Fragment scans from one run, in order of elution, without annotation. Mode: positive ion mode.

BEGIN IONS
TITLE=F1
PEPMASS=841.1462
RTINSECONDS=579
115.1089 10
117.0923 10
173.1015 7
173.1532 24
174.1573 8
175.1308 10
231.1984 8
233.1752 16
674.5970 7
830.8879 7
838.1149 7
838.6400 100
839.1355 91
839.6407 35
END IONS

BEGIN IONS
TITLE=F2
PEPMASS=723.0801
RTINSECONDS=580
115.1083 44
117.0915 41
173.1533 100
175.1307 39
283.2609 74
308.2784 35
483.6833 27
545.3535 29
705.4951 35
714.0445 34
719.5487 27
720.6326 33
721.4604 38
721.5309 35
END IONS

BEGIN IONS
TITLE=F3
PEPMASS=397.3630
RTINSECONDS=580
107.0493 100
107.0816 53
108.0549 49
133.0667 47
158.9660 44
161.0786 56
175.1531 56
181.0244 63
189.1219 60
197.1263 53
202.1285 60
313.1634 40
351.1304 58
395.2410 44
END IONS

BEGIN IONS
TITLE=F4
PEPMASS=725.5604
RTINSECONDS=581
115.1124 8
173.1520 24
175.1332 6
232.2062 7
289.2435 6
511.3976 7
685.4181 8
705.5033 6
714.5532 7
722.5519 100
723.0527 85
723.3547 6
723.5582 35
724.0563 19
END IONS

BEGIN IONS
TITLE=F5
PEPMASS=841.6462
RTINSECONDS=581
115.1121 15
117.0872 7
173.1534 25
227.1988 8
231.1934 19
371.2409 7
387.2816 8
830.1213 8
838.6394 90
839.1392 100
839.2288 8
839.6431 65
840.0701 8
840.1427 25
END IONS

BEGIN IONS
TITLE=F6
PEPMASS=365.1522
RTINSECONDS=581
105.0362 70
129.9862 45
141.1180 67
151.0970 67
158.9623 67
163.0726 61
181.9431 70
228.1462 70
243.0987 100
286.2562 58
347.3073 58
363.1791 79
END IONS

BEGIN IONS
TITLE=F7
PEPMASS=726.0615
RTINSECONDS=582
115.1135 10
173.1523 15
231.1938 6
234.1776 7
337.1098 5
387.2690 5
429.2699 5
714.5465 5
715.0439 8
722.5493 49
723.0532 100
723.5569 61
724.0620 24
724.5544 21
END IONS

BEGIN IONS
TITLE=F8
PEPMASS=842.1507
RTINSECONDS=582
115.1124 15
117.0910 19
173.1538 22
231.1951 14
233.1781 12
289.2341 8
347.2854 9
830.6389 11
838.5281 8
838.6318 86
839.1359 100
839.6343 77
840.1409 34
840.6434 16
END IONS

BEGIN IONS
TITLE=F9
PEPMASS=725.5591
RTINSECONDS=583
115.1116 7
117.0905 11
173.1530 9
231.1923 5
233.1753 5
298.7380 3
714.0433 4
714.5374 4
715.0334 5
722.5517 84
723.0551 100
723.5551 57
723.7129 3
724.0571 16
END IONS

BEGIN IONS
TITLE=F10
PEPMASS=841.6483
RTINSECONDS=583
103.0763 6
115.1125 23
117.0900 11
173.1525 18
174.1567 10
175.1279 8
231.1928 8
233.1746 14
291.2107 5
837.6149 6
838.6364 81
839.1366 100
839.6408 82
840.1385 20
END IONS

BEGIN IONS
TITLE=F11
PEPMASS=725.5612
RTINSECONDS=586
115.1108 6
117.0909 5
173.1534 13
175.1337 4
231.1946 7
269.7197 4
714.0378 7
714.5468 7
715.0428 4
722.5533 89
722.8912 3
723.0546 100
723.5554 37
724.0555 22
END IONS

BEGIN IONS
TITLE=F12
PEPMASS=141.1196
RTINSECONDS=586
112.0860 100
113.0877 9
116.9738 14
END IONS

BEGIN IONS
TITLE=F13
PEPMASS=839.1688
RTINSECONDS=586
101.0952 39
115.1117 65
117.0912 61
173.1533 100
174.1554 26
175.1377 43
231.1983 38
233.1746 27
234.1755 28
261.2043 24
407.3084 26
429.2781 30
830.6258 27
835.7097 28
END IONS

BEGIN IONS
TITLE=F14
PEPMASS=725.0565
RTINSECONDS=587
115.1120 7
117.0907 6
173.1546 14
175.1329 4
231.1988 5
233.1732 4
311.2159 3
369.2542 4
685.4342 3
714.0435 7
714.5434 7
722.5524 100
723.0533 72
723.5548 39
END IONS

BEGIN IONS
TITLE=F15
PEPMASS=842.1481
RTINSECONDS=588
115.1102 32
117.0933 13
118.0940 11
173.1548 31
174.1554 11
175.1303 19
231.1940 25
233.1742 16
234.1741 11
838.6367 79
839.1392 100
839.6396 76
840.1471 40
840.6465 21
END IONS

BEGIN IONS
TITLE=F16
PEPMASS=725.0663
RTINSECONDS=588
115.1101 7
117.0909 7
173.1541 13
231.1968 5
269.7139 4
337.1011 6
706.5060 4
714.0399 6
714.5331 14
715.5283 4
716.5053 4
722.5531 100
723.0546 85
723.5561 50
END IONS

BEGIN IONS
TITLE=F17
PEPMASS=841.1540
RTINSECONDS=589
115.1117 18
117.0924 12
173.1549 16
174.1564 8
231.1945 10
233.1756 12
291.2160 8
301.2209 6
347.2733 7
371.2419 8
838.6340 100
838.8622 7
839.1375 74
839.6367 51
END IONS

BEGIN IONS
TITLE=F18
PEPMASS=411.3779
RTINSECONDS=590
97.0674 56
107.9691 58
123.9471 83
149.1337 67
162.9132 61
175.1045 61
209.0728 69
233.2253 53
240.9197 64
242.9341 53
243.9499 42
275.2765 100
372.1499 56
END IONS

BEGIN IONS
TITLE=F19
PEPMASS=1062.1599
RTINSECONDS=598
112.0860 21
137.0941 6
141.1130 100
142.1148 14
403.1857 5
451.9519 5
504.2467 7
643.5101 5
660.0977 6
677.3465 6
869.9449 6
934.4172 6
977.9845 5
1039.9480 11
END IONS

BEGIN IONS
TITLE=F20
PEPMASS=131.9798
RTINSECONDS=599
92.8996 5
97.0202 7
97.9625 6
109.9666 5
112.9534 6
113.9641 100
114.1015 9
114.9313 5
114.9675 7
115.9459 6
115.9655 15
119.0123 6
125.9381 5
130.1597 20
END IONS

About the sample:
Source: Homo sapiens
Acquired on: maXis
Material: skin swab
Dataset: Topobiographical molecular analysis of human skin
